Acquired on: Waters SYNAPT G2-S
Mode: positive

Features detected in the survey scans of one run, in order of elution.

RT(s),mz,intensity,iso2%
23,138.9907,5.1e2,-
26,209.9415,8.3e2,-
31,109.9687,2.8e2,-
34,242.8871,3.4e2,-
38,171.1489,1.6e3,-
38,220.9330,9.9e2,-
51,279.0387,4.8e2,-
54,135.0029,3.5e3,-
54,153.0659,1.3e3,-
54,184.9800,1.1e3,-
54,198.8623,8.2e2,-
54,196.8647,7.6e2,-
54,160.1335,4.5e2,-
54,349.9010,3.5e2,-
54,219.0167,2.7e2,-
54,164.9203,2.3e2,-
59,210.0495,2.7e3,-
59,173.0788,2.1e3,-
59,130.9665,1.3e3,-
59,372.0657,1.0e3,-
59,112.9560,1.0e3,-
59,148.9329,9.6e2,-
59,110.9755,9.3e2,-
59,100.9913,7.1e2,-
59,189.0063,5.8e2,-
59,132.1017,4.6e2,-
59,161.9610,4.2e2,-
59,133.9665,4.0e2,-
59,177.9925,3.6e2,-
59,173.0131,3.5e2,-
59,150.9299,2.8e2,-
59,312.9517,2.4e2,-
62,152.0704,3.5e3,-
62,166.0853,3.4e3,-
62,170.0599,2.6e3,-
62,350.0840,2.5e3,-
62,215.9707,1.9e3,-
62,197.1283,1.9e3,-
62,233.9818,1.8e3,-
62,143.0723,1.5e3,-
62,113.9398,1.4e3,-
62,195.0359,1.3e3,-
62,283.1747,1.3e3,-
62,159.0916,1.1e3,-
62,154.9663,1.1e3,-
62,142.0654,1.0e3,-
62,227.0785,9.9e2,-
62,201.0737,9.8e2,-
62,197.9605,9.8e2,-
62,117.0572,9.7e2,-
62,115.0543,9.1e2,-
62,130.0648,8.9e2,-
62,116.0699,8.9e2,-
62,225.1096,8.6e2,-
62,110.0599,7.5e2,-
62,187.1259,7.1e2,-
62,157.9650,7.0e2,-
62,158.9963,6.3e2,-
62,114.0913,5.8e2,-
62,139.9558,5.6e2,-
62,121.0655,5.6e2,-
62,173.9608,5.3e2,-
62,321.1262,5.1e2,-
62,126.9485,5.0e2,-
62,254.9929,4.3e2,-
62,167.9736,4.2e2,-
62,226.9080,4.1e2,-
62,220.1099,4.0e2,-
62,115.9570,3.9e2,-
62,180.0989,2.9e2,-
66,131.9298,2.9e3,-
66,133.9280,1.5e3,-
66,279.0927,1.1e3,-
66,185.8830,5.6e2,-
66,169.9656,4.6e2,-
66,144.9816,3.6e2,-
66,144.9587,3.0e2,-
66,195.0630,2.5e2,-
71,520.3312,1.6e3,-
71,128.9858,1.2e3,-
71,156.0098,1.0e3,-
71,112.9685,7.4e2,-
71,118.9423,5.7e2,-
71,189.9451,5.3e2,-
71,174.9910,4.9e2,-
71,139.0079,4.8e2,-
71,137.9641,4.0e2,-
71,289.9399,3.5e2,-
71,145.0162,2.7e2,-
71,203.8930,2.2e2,-
71,117.0220,1.6e2,-
74,111.9843,1.8e3,-
74,130.9792,1.5e3,-
74,156.9747,9.6e2,-
74,114.9645,7.8e2,-
74,270.0206,7.7e2,-
74,209.0794,7.5e2,-
74,414.2685,7.1e2,-
74,211.9414,6.6e2,-
74,253.9892,6.5e2,-
